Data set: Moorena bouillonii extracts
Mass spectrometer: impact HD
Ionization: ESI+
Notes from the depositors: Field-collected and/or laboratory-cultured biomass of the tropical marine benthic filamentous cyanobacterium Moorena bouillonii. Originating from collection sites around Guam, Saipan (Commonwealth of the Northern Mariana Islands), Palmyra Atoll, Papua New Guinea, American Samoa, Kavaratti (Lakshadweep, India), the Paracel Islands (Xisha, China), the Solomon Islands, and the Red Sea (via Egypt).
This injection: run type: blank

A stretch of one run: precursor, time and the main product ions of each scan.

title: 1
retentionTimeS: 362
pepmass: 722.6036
mzs: [104.034,105.042,184.055,258.088,537.492,599.580,600.530,602.521,685.417,719.503,719.561,719.597,719.655,720.482,720.542,720.581,720.654,722.602]
intensities: [6.6,10.2,4.3,2.1,3.8,4.8,4.2,2.3,2.1,4.1,4.1,3.9,18.3,2.5,5.3,4.8,20.5,100.0]

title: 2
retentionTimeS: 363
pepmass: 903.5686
mzs: [456.149,537.252,538.249,565.240,567.214,579.225,593.239,597.272,598.273,607.252,608.257,625.265,626.270,627.250,629.256,903.568]
intensities: [4.2,10.3,5.2,6.4,4.0,6.2,7.2,20.8,6.5,7.8,3.2,100.0,35.3,10.4,9.1,28.2]

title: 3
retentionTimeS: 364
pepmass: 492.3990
mzs: [105.042,111.053,121.075,123.090,137.035,248.183,249.185,265.161,266.197,267.176,489.399,490.381,492.400]
intensities: [3.3,1.8,2.1,2.8,1.7,11.3,2.6,3.7,2.7,3.5,2.2,17.5,100.0]

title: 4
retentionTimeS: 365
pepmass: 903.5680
mzs: [456.150,488.182,537.248,538.253,565.242,566.248,567.214,579.227,593.236,597.271,598.276,607.256,624.258,625.265,626.267,627.266,629.260,903.567]
intensities: [4.4,3.4,15.8,4.9,7.3,3.3,4.1,7.7,7.0,23.9,9.2,4.6,4.1,100.0,40.6,9.9,8.7,32.4]

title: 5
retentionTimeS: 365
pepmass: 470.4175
mzs: [83.054,95.056,97.038,100.047,109.074,111.053,111.091,121.074,125.071,135.093,149.111,156.117,191.160,192.163,209.174,226.201,227.204,244.211]
intensities: [7.8,5.6,7.5,7.6,10.1,8.9,10.4,6.9,7.2,14.5,8.3,6.9,41.2,6.5,25.7,100.0,21.8,6.5]

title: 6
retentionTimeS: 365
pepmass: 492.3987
mzs: [91.026,95.057,107.058,109.074,135.092,137.109,193.063,224.150,248.183,266.194,267.181,346.709,377.181,489.323,489.390,490.303,490.381,492.399]
intensities: [2.0,1.9,2.6,1.8,2.2,1.8,1.8,1.9,10.1,2.1,4.9,1.7,2.2,2.3,3.9,2.1,7.9,100.0]

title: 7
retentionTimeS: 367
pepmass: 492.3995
mzs: [83.055,100.085,105.040,163.093,187.016,248.184,249.187,377.176,415.351,489.345,489.383,490.389,492.398]
intensities: [5.3,5.3,8.5,5.9,7.7,13.6,11.9,7.0,5.1,8.6,7.2,8.9,100.0]

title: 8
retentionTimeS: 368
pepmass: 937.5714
mzs: [224.149,225.151,281.116,458.167,567.224,591.224,609.237,610.239,611.215,623.252,625.259,627.243,641.262,642.261,657.260,658.262,659.267,937.577]
intensities: [100.0,21.3,20.2,33.5,20.8,23.1,67.7,41.8,19.0,45.8,18.5,27.2,42.3,32.5,75.7,22.7,42.7,34.4]

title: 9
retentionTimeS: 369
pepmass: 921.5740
mzs: [224.149,537.248,565.241,593.240,597.237,597.267,611.249,623.247,625.265,626.269,627.248,641.264,642.264,643.235,644.239,645.237,903.570,904.569]
intensities: [41.7,16.7,10.8,10.4,16.3,20.4,9.7,18.0,100.0,37.7,17.4,20.3,10.2,21.4,10.5,13.9,25.3,18.9]

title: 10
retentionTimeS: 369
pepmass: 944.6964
mzs: [206.137,334.176,366.174,422.231,431.280,459.320,572.233,615.226,616.391,617.397,633.233,647.248,648.253,649.391,650.394,925.559,941.744,944.692]
intensities: [12.3,12.2,11.4,11.3,29.3,14.4,12.2,13.3,12.8,17.6,26.0,21.9,12.0,21.1,14.0,11.5,13.8,100.0]

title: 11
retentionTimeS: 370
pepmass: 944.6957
mzs: [206.133,224.151,366.178,431.284,459.322,544.372,545.357,558.389,571.227,615.220,616.391,617.393,633.236,647.251,649.390,925.551,926.565,944.698]
intensities: [12.1,12.3,12.4,24.4,12.9,16.2,14.4,17.3,17.7,29.3,13.8,13.7,33.5,36.1,22.7,20.4,14.4,100.0]

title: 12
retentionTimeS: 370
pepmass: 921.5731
mzs: [224.149,537.248,565.245,593.240,597.231,597.267,611.246,625.264,626.269,627.250,641.260,643.229,643.274,644.238,645.227,903.569,904.567,921.561]
intensities: [31.5,17.4,12.1,18.2,15.5,19.2,14.2,100.0,39.9,14.3,18.2,29.4,14.5,13.1,13.6,32.8,21.1,12.7]

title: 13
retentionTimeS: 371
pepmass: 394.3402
mzs: [134.072,135.077,149.002,322.239,323.252,349.198,394.341]
intensities: [11.5,2.2,1.0,1.3,2.9,1.0,100.0]

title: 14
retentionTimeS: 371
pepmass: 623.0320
mzs: [287.937,289.932,290.916,331.944,351.952,353.948,373.959,393.964,413.971,415.967,455.983,457.980,475.990,477.986,540.004,541.006,558.015,623.032]
intensities: [4.1,5.5,3.8,11.9,7.6,4.6,3.9,20.1,12.0,10.9,16.2,5.6,19.0,31.2,81.4,9.7,27.6,100.0]

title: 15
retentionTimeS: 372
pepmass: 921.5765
mzs: [224.149,537.247,565.237,593.242,597.236,597.270,609.234,611.248,623.252,625.266,626.268,627.252,641.263,642.263,643.233,644.241,903.570,904.566]
intensities: [31.0,14.6,14.1,13.0,13.6,16.2,10.8,12.4,12.7,100.0,39.0,12.7,15.0,11.7,25.0,9.9,34.3,17.2]

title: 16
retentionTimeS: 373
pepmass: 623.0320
mzs: [289.931,331.945,351.951,353.947,393.964,413.970,415.967,455.983,457.980,475.991,477.986,540.004,541.007,558.016,623.032]
intensities: [5.1,9.7,7.0,3.6,16.2,10.8,11.2,15.3,4.9,17.0,29.7,84.4,10.5,28.9,100.0]

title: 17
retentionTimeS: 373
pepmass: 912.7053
mzs: [224.149,262.129,263.132,376.202,377.205,479.270,503.306,580.225,581.229,616.393,617.392,630.275,672.520,799.620,885.551,909.559,910.747,912.707]
intensities: [2.6,6.2,1.2,2.8,1.4,1.4,3.7,1.5,1.4,5.3,2.6,1.3,1.8,1.4,1.4,1.9,1.6,100.0]

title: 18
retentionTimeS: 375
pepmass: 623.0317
mzs: [289.933,331.945,333.941,351.952,393.965,413.970,415.966,455.983,457.979,475.990,477.985,540.004,541.006,558.015,623.031]
intensities: [4.9,8.9,3.6,6.5,16.1,11.0,11.2,15.7,4.9,17.2,30.4,74.2,9.0,23.8,100.0]

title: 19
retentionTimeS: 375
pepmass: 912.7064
mzs: [224.150,239.074,262.127,366.182,376.201,503.309,510.390,580.229,591.261,616.391,617.397,639.277,672.518,799.617,800.626,909.575,909.676,912.706]
intensities: [1.6,1.1,4.8,1.2,2.5,3.7,1.2,1.6,1.0,6.8,1.7,1.7,2.1,1.6,1.7,1.2,1.2,100.0]

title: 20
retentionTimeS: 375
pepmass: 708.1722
mzs: [167.034,223.047,225.030,286.997,299.053,300.052,301.048,355.062,356.063,357.060,358.062,359.053,361.018,373.092,704.632,705.645,706.644,708.171]
intensities: [3.0,4.8,2.9,3.0,3.9,3.1,4.9,4.5,5.7,11.6,5.7,3.1,5.1,3.0,7.6,7.4,8.8,100.0]

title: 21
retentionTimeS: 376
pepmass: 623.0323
mzs: [269.925,287.936,289.931,331.944,351.951,353.947,393.964,413.970,415.966,455.983,457.979,475.990,477.986,478.986,540.004,541.006,558.015,623.032]
intensities: [4.2,3.7,5.7,10.7,7.0,4.4,20.8,11.5,12.7,16.3,5.9,18.3,33.6,3.8,87.9,9.7,28.8,100.0]

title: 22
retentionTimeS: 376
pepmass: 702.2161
mzs: [167.035,223.048,225.028,284.998,297.071,299.050,300.051,341.008,355.061,356.062,357.059,359.020,360.022,361.020,371.093,429.083,698.681,699.685]
intensities: [16.2,41.4,19.2,27.5,9.9,56.5,14.5,9.7,100.0,32.3,18.9,50.8,15.0,9.4,25.7,23.1,11.2,9.1]

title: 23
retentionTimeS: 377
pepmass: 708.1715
mzs: [223.048,225.043,284.997,299.052,301.051,355.064,356.062,357.059,358.058,359.020,361.020,362.018,373.097,432.085,704.634,705.641,706.650,708.171]
intensities: [3.0,3.6,3.2,2.6,4.1,3.9,5.3,10.4,4.2,3.4,2.9,3.3,2.9,2.7,7.4,7.8,6.3,100.0]

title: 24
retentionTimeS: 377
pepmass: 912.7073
mzs: [224.149,262.128,263.129,376.201,479.272,503.307,580.228,613.261,616.391,617.395,630.268,631.263,639.275,672.526,757.572,799.627,910.680,912.705]
intensities: [2.3,5.5,1.2,4.1,1.4,5.0,1.5,1.4,6.0,1.3,1.7,1.4,1.4,1.8,1.2,1.7,1.6,100.0]

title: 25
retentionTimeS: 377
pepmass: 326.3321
mzs: [74.028,186.201,267.104,284.314,324.315,326.332]
intensities: [7.7,4.2,2.9,6.4,2.8,100.0]

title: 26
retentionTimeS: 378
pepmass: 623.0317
mzs: [269.924,289.932,329.948,331.944,351.951,353.947,393.964,413.971,415.967,455.983,457.979,475.990,477.986,478.985,540.004,541.006,558.015,623.032]
intensities: [4.6,4.7,4.0,10.9,7.8,4.1,19.3,12.6,10.7,17.5,5.6,18.3,32.8,3.7,85.3,10.6,27.5,100.0]

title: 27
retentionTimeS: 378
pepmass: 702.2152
mzs: [167.034,223.047,225.026,284.998,297.071,299.051,300.051,355.063,356.062,357.061,359.021,360.022,361.020,371.093,429.082,698.683,699.688,700.697]
intensities: [12.9,40.6,17.6,27.7,11.1,60.2,15.9,100.0,33.5,21.8,59.2,17.7,10.7,28.2,20.2,14.7,16.0,15.2]

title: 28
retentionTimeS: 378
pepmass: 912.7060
mzs: [224.148,262.128,366.184,376.202,503.308,504.309,580.230,607.254,616.401,617.397,630.257,631.270,672.513,757.572,799.622,909.576,910.726,912.707]
intensities: [1.9,7.6,2.1,4.2,2.6,1.4,1.2,1.0,4.6,2.6,2.0,1.1,2.0,1.8,1.3,1.0,1.0,100.0]

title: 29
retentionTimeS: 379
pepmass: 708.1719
mzs: [105.044,284.997,285.996,299.046,300.052,355.061,356.058,357.060,358.061,362.017,585.562,704.630,705.495,705.531,705.638,706.510,706.646,708.171]
intensities: [3.6,4.7,6.3,4.9,4.7,6.0,5.8,9.5,7.8,4.3,6.7,16.3,4.6,5.1,24.5,4.1,16.0,100.0]

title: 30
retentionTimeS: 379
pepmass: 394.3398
mzs: [97.071,134.072,135.075,150.004,221.103,250.097,252.162,263.113,281.086,322.245,323.252,335.139,394.340]
intensities: [0.7,16.4,1.3,0.9,0.9,0.8,0.7,0.7,0.7,2.5,2.3,0.8,100.0]

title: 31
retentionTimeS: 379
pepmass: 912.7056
mzs: [224.149,262.128,366.183,376.201,479.266,503.307,591.258,607.252,616.393,617.396,630.263,631.265,639.285,672.516,673.522,799.620,910.677,912.706]
intensities: [2.2,5.1,1.8,3.6,1.2,3.0,1.1,1.1,4.0,2.3,1.1,1.2,1.6,2.4,1.3,1.8,1.5,100.0]

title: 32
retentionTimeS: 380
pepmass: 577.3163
mzs: [434.240,435.247,447.216,507.271,533.253,534.263,535.268,536.271,537.272,574.487,574.583,575.297,575.403,575.495,575.602,577.316]
intensities: [2.0,2.4,2.2,3.7,2.2,3.0,64.3,28.8,3.7,3.1,2.8,3.3,2.4,3.2,2.2,100.0]

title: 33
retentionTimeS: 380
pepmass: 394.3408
mzs: [95.059,121.036,134.072,135.078,177.067,322.241,323.253,324.257,394.341]
intensities: [0.9,0.7,13.1,1.0,0.7,2.2,3.9,0.8,100.0]

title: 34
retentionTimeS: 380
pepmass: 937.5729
mzs: [224.148,305.136,458.165,591.217,608.225,609.234,610.237,623.249,624.253,625.233,627.243,639.246,640.245,641.259,657.254,658.259,659.272,937.563]
intensities: [100.0,27.4,54.9,27.7,27.6,87.7,54.8,53.8,27.1,31.4,22.3,30.1,23.0,62.2,68.2,27.9,26.6,30.4]

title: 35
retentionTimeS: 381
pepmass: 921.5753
mzs: [224.149,367.086,537.249,565.245,597.238,609.233,611.245,625.263,626.269,627.220,641.259,642.263,643.238,643.267,644.234,645.232,903.565,904.568]
intensities: [41.6,21.8,27.2,57.8,28.9,39.8,31.7,100.0,43.4,23.9,66.5,29.2,52.4,46.3,27.0,22.0,26.3,20.7]

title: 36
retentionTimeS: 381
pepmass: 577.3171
mzs: [142.026,447.215,506.229,507.275,508.277,534.259,535.269,536.271,537.278,574.486,574.599,575.420,575.478,577.316]
intensities: [2.6,2.8,2.2,9.5,3.4,3.1,65.9,26.3,4.5,2.4,2.0,3.4,2.4,100.0]

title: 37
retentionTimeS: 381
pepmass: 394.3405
mzs: [134.072,135.075,221.098,223.082,282.211,322.240,323.253,392.376,394.340]
intensities: [10.5,1.2,0.7,0.7,0.9,1.8,3.2,1.0,100.0]

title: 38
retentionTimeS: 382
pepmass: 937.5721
mzs: [224.149,287.129,305.139,458.165,591.221,609.232,610.235,623.249,624.254,627.245,639.248,640.247,641.259,657.256,658.259,659.268,935.555,937.570]
intensities: [100.0,21.8,18.2,25.8,19.6,62.8,39.3,48.8,27.1,24.6,24.2,18.6,52.8,59.5,29.1,18.2,18.8,35.0]

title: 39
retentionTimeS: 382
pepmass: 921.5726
mzs: [224.149,367.081,537.246,565.243,609.232,610.236,611.250,612.255,625.265,626.268,627.237,641.258,642.263,643.237,643.265,644.232,645.244,903.561]
intensities: [45.9,19.6,22.6,37.5,44.1,20.2,37.2,17.4,100.0,41.6,20.6,77.3,29.3,42.7,35.5,24.5,24.7,17.2]

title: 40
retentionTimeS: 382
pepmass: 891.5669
mzs: [224.148,225.153,326.187,537.246,553.243,554.246,563.230,581.239,582.241,583.247,591.259,592.263,609.271,613.265,614.266,888.579,889.568,891.566]
intensities: [100.0,15.1,13.8,6.5,9.3,7.4,5.3,81.1,31.8,6.0,5.4,5.2,8.2,46.8,16.8,9.1,5.5,8.8]

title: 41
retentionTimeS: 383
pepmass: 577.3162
mzs: [142.027,209.172,435.249,447.214,461.237,506.231,507.271,534.264,535.269,536.269,537.278,549.323,574.589,575.414,577.317]
intensities: [2.8,2.1,2.5,2.4,2.9,2.5,9.9,2.6,69.7,26.7,6.6,2.8,2.6,3.8,100.0]

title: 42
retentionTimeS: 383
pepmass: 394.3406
mzs: [105.040,123.054,134.072,135.074,136.083,179.048,282.203,322.245,323.249,324.252,394.340]
intensities: [0.7,0.6,13.3,0.8,0.6,0.6,0.6,2.0,1.7,0.5,100.0]

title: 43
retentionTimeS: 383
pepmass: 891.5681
mzs: [224.148,225.151,326.187,412.159,537.246,553.242,554.250,563.230,564.229,581.239,582.241,583.244,609.269,610.268,613.264,614.268,888.585,891.561]
intensities: [100.0,16.2,15.9,4.9,11.2,13.7,5.2,6.8,5.0,86.8,34.4,5.1,8.4,6.7,54.1,17.6,6.2,10.4]

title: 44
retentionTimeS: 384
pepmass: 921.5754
mzs: [224.148,367.084,565.244,591.224,593.239,597.234,609.232,611.249,625.266,626.231,626.267,627.242,641.260,642.264,643.234,644.236,645.238,903.563]
intensities: [59.9,25.6,52.4,24.8,26.4,21.8,67.8,42.8,100.0,25.5,40.9,23.4,93.7,49.5,72.0,31.9,35.9,36.0]

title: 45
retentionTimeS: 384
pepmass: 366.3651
mzs: [284.284,285.287,296.319,366.365]
intensities: [100.0,21.7,3.6,29.9]

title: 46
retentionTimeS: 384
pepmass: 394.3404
mzs: [107.057,111.089,134.072,135.075,137.110,149.001,322.242,323.253,324.249,335.174,355.243,392.382,394.340]
intensities: [0.8,0.6,16.1,1.3,0.5,1.1,2.9,2.0,0.7,0.7,1.3,0.8,100.0]

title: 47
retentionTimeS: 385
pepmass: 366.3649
mzs: [83.054,85.071,95.056,97.071,102.063,109.076,114.065,123.016,135.094,149.109,163.128,167.120,177.143,181.061,193.177,284.284,285.287,366.364]
intensities: [5.1,3.3,3.0,3.2,4.4,3.4,3.8,3.6,3.5,3.0,3.8,3.1,3.9,3.1,3.4,100.0,25.7,30.2]

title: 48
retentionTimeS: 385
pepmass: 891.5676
mzs: [224.149,225.152,326.188,412.160,537.247,553.246,554.250,563.225,581.239,582.240,583.247,609.266,610.274,613.266,614.269,888.578,889.584,891.565]
intensities: [97.1,19.2,15.5,8.9,12.6,11.5,5.5,8.2,100.0,36.1,6.2,6.2,7.6,63.0,21.4,8.8,5.5,10.1]

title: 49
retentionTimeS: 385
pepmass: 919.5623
mzs: [224.150,367.086,537.249,565.241,566.245,593.237,609.234,610.236,611.252,623.251,625.264,626.267,641.259,642.263,643.233,643.274,644.240,903.561]
intensities: [38.1,32.6,19.2,31.2,15.7,16.5,56.0,28.5,26.5,23.5,74.0,29.7,100.0,57.1,46.8,39.3,17.2,15.9]

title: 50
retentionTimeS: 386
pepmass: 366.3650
mzs: [69.037,83.055,97.035,97.072,102.062,114.065,121.076,125.074,128.084,149.111,179.048,237.094,284.284,285.285,286.288,324.321,331.326,366.367]
intensities: [5.0,11.1,5.4,11.1,6.0,5.1,10.5,4.6,7.0,7.0,6.2,8.1,100.0,19.9,6.4,7.7,7.6,29.8]

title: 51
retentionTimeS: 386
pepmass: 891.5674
mzs: [224.149,225.151,326.185,412.153,537.247,553.242,554.243,563.225,581.239,582.243,583.243,609.268,610.271,613.265,614.269,615.272,888.581,891.558]
intensities: [89.9,14.6,13.1,5.4,10.9,13.4,6.2,8.0,100.0,34.8,7.2,8.8,4.9,49.2,21.7,5.1,5.0,7.4]

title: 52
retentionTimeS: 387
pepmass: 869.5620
mzs: [533.254,534.258,535.235,591.260,592.268,593.275,594.281,595.260,867.574,869.562]
intensities: [34.9,11.9,3.6,3.4,41.2,100.0,36.6,8.0,5.4,81.3]

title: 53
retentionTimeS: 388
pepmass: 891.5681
mzs: [224.148,225.151,326.186,412.159,537.249,538.252,553.244,554.241,563.229,581.239,582.243,583.244,594.407,609.270,613.266,614.268,615.265,891.570]
intensities: [85.4,9.9,10.8,5.9,11.0,4.7,12.9,4.8,6.8,100.0,37.2,8.0,4.9,6.2,51.6,20.3,4.8,8.3]

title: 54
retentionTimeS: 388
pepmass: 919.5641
mzs: [224.148,367.086,537.246,565.241,591.224,593.236,609.232,610.236,611.249,623.247,625.262,641.261,642.264,643.235,643.270,644.235,645.238,919.564]
intensities: [19.0,29.6,16.7,24.1,22.8,15.9,51.2,29.6,19.6,29.1,52.7,100.0,45.4,49.0,41.0,18.7,17.8,15.9]

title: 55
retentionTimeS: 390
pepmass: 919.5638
mzs: [224.147,367.085,537.249,565.244,591.223,593.234,609.236,610.239,611.249,623.251,625.223,625.267,626.230,627.226,641.261,642.260,643.236,919.561]
intensities: [19.2,36.1,14.2,27.1,19.0,14.8,66.6,23.6,21.7,23.9,33.7,34.4,13.5,13.6,100.0,29.7,44.1,21.6]

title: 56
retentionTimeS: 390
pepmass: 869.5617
mzs: [533.251,534.256,535.255,591.266,592.266,593.275,594.278,595.280,869.560]
intensities: [33.6,12.6,3.2,4.5,28.3,100.0,38.5,5.9,84.1]

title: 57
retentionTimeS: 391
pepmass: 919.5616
mzs: [224.149,367.086,565.242,591.224,593.237,609.235,610.239,611.250,623.248,625.223,625.265,639.253,641.260,642.262,643.233,644.233,917.578,919.562]
intensities: [27.6,34.1,36.0,26.3,17.6,83.8,32.4,31.6,34.5,36.9,52.6,19.0,100.0,46.7,60.1,21.6,20.5,23.6]

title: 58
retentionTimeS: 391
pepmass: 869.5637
mzs: [533.255,534.256,535.240,592.267,593.275,594.277,595.278,869.561]
intensities: [29.2,10.7,4.0,36.1,100.0,30.4,8.2,63.1]

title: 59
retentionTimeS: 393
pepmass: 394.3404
mzs: [123.016,134.072,135.076,322.244,323.252,324.252,394.341]
intensities: [0.5,15.5,1.2,2.8,2.9,1.1,100.0]

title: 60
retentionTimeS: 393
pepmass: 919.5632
mzs: [224.148,367.084,565.244,591.222,609.234,610.238,611.245,623.250,624.257,625.221,625.266,639.250,641.261,642.263,643.231,644.238,915.714,919.561]
intensities: [18.5,33.1,21.5,18.7,65.6,24.5,17.3,22.3,15.0,23.7,30.2,16.1,100.0,49.3,50.0,12.9,16.6,17.9]
